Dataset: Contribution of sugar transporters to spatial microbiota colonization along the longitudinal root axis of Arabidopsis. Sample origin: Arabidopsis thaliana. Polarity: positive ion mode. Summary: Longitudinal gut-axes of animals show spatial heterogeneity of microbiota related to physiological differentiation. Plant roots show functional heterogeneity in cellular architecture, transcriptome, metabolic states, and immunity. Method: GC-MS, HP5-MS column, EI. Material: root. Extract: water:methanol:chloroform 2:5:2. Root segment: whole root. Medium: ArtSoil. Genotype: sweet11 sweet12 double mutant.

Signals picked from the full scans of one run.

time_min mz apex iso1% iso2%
5.14 163.0 6.6e4 17 14
5.17 171.1 9.7e5 18 9
5.17 78.0 6.6e4 - -
5.17 64.0 2.6e4 - -
5.17 186.1 6.2e4 20 9
5.19 66.0 2.9e4 - -
5.19 151.0 2.3e5 15 9
5.19 258.0 5.2e4 20 9
5.19 204.1 4.8e4 19 9
5.19 131.0 4.3e4 - -
5.19 110.0 3.6e4 - -
5.29 117.0 3.1e4 - -
5.29 133.0 2.5e4 - -
5.39 184.0 3.6e5 11 4
5.39 77.0 2.8e5 - -
5.39 134.0 2.6e5 10 5
5.39 214.0 1.9e5 12 8
5.39 229.1 7.2e4 14 10
5.39 103.1 6.3e4 - -
5.39 143.0 4.8e4 12 5
5.39 78.0 3.8e4 - -
5.39 140.0 3.2e4 7 -
5.39 110.0 2.8e4 10 22
5.39 120.0 2.6e4 - -
5.40 73.1 4.5e5 10 21
5.40 200.0 3.4e5 13 5
5.40 108.0 4.7e4 12 -
5.40 89.0 4.2e4 - -
5.40 88.0 3.4e4 - -
5.40 199.0 3.2e4 - -
5.40 80.0 2.5e4 - -
5.41 147.0 3.6e5 17 8
5.41 191.1 5.9e4 19 15
5.42 281.0 1.4e5 28 19
5.42 221.1 1.2e5 23 13
5.42 263.1 3.1e4 24 -
5.52 71.1 4.9e4 - -
5.52 85.1 3.9e4 - -
5.63 113.0 4.2e4 12 7
5.65 281.0 4.2e4 28 18
5.67 85.1 2.7e4 - -
5.76 71.1 5.9e4 - -
5.88 131.1 5.2e4 14 -
5.96 152.0 2.4e5 13 5
5.96 166.0 3.4e4 - -
5.96 167.1 3.1e4 18 5
5.98 207.0 2.1e5 22 12
5.98 295.1 6.6e4 31 18
6.14 71.1 8.8e4 - -
6.14 85.1 7.2e4 9 -
6.17 207.0 9.4e5 21 13
6.17 73.1 3.0e5 9 -
6.17 295.1 2.7e5 30 18
6.17 191.0 5.0e4 19 -
6.17 279.1 3.2e4 32 24
6.21 71.1 3.3e4 - -
6.21 199.0 7.0e4 12 4
6.21 184.0 5.4e4 11 4
6.21 107.0 3.6e4 9 5
6.24 190.1 9.3e4 - -
6.24 133.0 2.6e4 - -
6.25 147.1 4.2e5 16 8
6.25 117.1 2.7e5 11 5
6.25 73.1 2.4e5 10 -
6.25 191.1 8.0e4 - -
6.25 219.1 3.0e4 20 10
6.25 66.0 2.8e4 - -
6.40 207.0 3.1e4 21 22
6.53 72.1 6.9e4 - -
6.64 71.1 4.5e4 - -
6.64 85.1 3.2e4 12 -
6.64 201.1 4.2e4 17 6
6.68 105.0 5.0e4 10 -
6.68 187.1 7.5e4 16 5
6.68 75.0 6.6e4 - -
6.68 103.1 5.0e4 13 -
6.71 116.1 2.0e5 13 5
6.89 102.1 5.8e4 - -
6.89 169.1 3.6e4 12 -
6.89 154.1 3.3e4 - -
6.89 83.1 2.9e4 - -
6.89 97.1 3.0e4 12 7
6.92 281.0 5.6e4 31 18
6.96 169.1 3.4e4 13 -
6.96 154.1 3.1e4 12 -
6.96 83.1 3.0e4 - -
6.96 97.1 2.7e4 13 -
7.01 84.1 7.6e4 8 -
7.01 265.1 6.0e4 19 6
7.01 226.1 4.4e4 15 5
7.01 183.1 4.0e4 - -
7.02 73.1 9.9e4 10 -
7.10 152.0 7.1e4 14 5
7.14 70.0 2.9e4 - -
7.15 147.1 1.9e6 17 8
7.15 73.1 1.1e6 10 11
7.15 133.0 6.4e5 17 8
7.15 220.1 4.9e5 18 9
7.15 235.1 4.6e5 20 9
7.15 146.1 2.6e5 - -
7.15 160.0 1.6e5 16 27
7.15 86.0 1.4e5 - -
7.15 72.1 1.2e5 - -
7.15 100.0 1.2e5 12 20
7.15 131.0 1.1e5 - -
7.15 89.0 1.0e5 9 7
7.15 103.0 9.1e4 13 16
7.15 205.1 8.4e4 18 -
7.15 190.1 7.8e4 22 9
7.15 174.0 5.7e4 22 13
7.15 117.0 4.1e4 - -
7.15 132.0 3.9e4 - -
7.15 119.0 3.5e4 16 9
7.15 163.0 3.4e4 - -
7.16 355.1 3.4e4 35 22
7.16 267.0 2.7e4 25 17
7.17 155.0 3.0e4 20 -
7.19 142.1 2.9e4 16 -
7.29 86.1 1.7e5 7 -
7.48 180.1 2.0e5 15 5
7.48 165.0 6.4e4 14 5
7.48 106.0 2.4e4 - -
7.52 281.0 2.3e5 28 18
7.52 147.0 2.1e5 16 8
7.52 73.1 9.6e4 12 -
7.52 70.1 5.7e4 - -
7.52 207.0 3.1e4 22 12
7.52 265.0 2.5e4 29 27
7.52 369.1 8.9e4 38 24
7.53 86.1 1.3e5 9 -
7.57 163.0 2.4e4 18 14
7.58 241.0 1.7e5 18 9
7.68 89.0 4.3e4 12 7
7.68 132.1 3.4e5 11 -
7.68 73.1 2.3e5 10 -
7.68 102.1 5.1e4 - -
7.69 176.1 3.5e4 20 9
7.70 211.0 4.1e4 18 10
7.73 71.1 2.0e5 7 -
7.73 98.1 3.1e4 - -
7.73 69.1 2.9e4 - -
7.73 127.1 2.6e4 13 -
7.73 113.1 2.6e4 17 -
7.74 85.1 1.3e5 7 -
7.74 70.1 4.5e4 - -
7.74 170.2 3.7e4 13 -
7.74 99.1 3.3e4 12 -
7.74 84.1 3.2e4 - -
7.93 228.0 2.5e5 13 5
7.93 73.1 1.7e5 10 -
7.93 184.0 1.1e5 11 4
7.93 134.0 7.9e4 12 22
7.93 110.0 6.5e4 5 -
7.93 77.0 4.8e4 - -
7.96 281.0 3.9e4 28 20
8.00 144.1 5.7e5 14 5
8.00 73.1 1.6e5 10 -
8.00 218.1 1.2e5 24 10
8.16 281.0 3.3e5 29 18
8.16 147.1 2.9e5 16 8
8.16 73.1 1.1e5 - -
8.16 369.1 1.1e5 38 25
8.16 207.0 3.9e4 22 13
8.16 265.0 3.0e4 28 26
8.20 189.1 1.2e5 20 10
8.20 171.1 1.0e5 18 16
8.28 73.1 1.0e5 11 -
8.28 180.1 9.1e4 18 5
8.28 75.0 6.0e4 - -
8.28 106.1 4.5e4 - -
8.28 131.1 5.9e4 13 12
8.28 117.1 4.8e4 16 11
8.33 179.0 6.5e4 - -
8.33 105.0 3.3e4 - -
8.33 135.0 3.3e4 17 6
8.36 71.1 2.7e4 - -
8.43 175.1 8.6e5 15 1
8.43 190.1 1.6e5 16 2
8.43 91.1 3.8e4 9 6
8.43 65.0 2.7e4 - -
8.45 130.0 2.7e4 - -
8.45 132.1 1.0e5 17 -
8.45 116.0 9.8e4 - -
8.45 73.1 9.2e4 12 -
8.45 71.1 3.4e4 - -
8.46 85.1 4.7e4 13 5
8.46 117.0 2.5e4 - -
8.47 201.1 3.8e4 18 6
8.50 131.0 2.5e4 - -
8.52 84.1 1.3e5 - -
8.57 174.1 3.4e5 19 9
8.57 73.1 7.7e4 11 -
8.57 100.1 3.7e4 14 10
8.57 86.0 2.9e4 - -
8.62 158.1 1.7e5 15 5
8.64 71.1 8.0e4 - -
8.64 85.1 6.0e4 8 -
8.65 218.1 4.5e4 26 11
8.66 299.1 8.4e6 - -
8.66 205.1 2.4e5 23 -
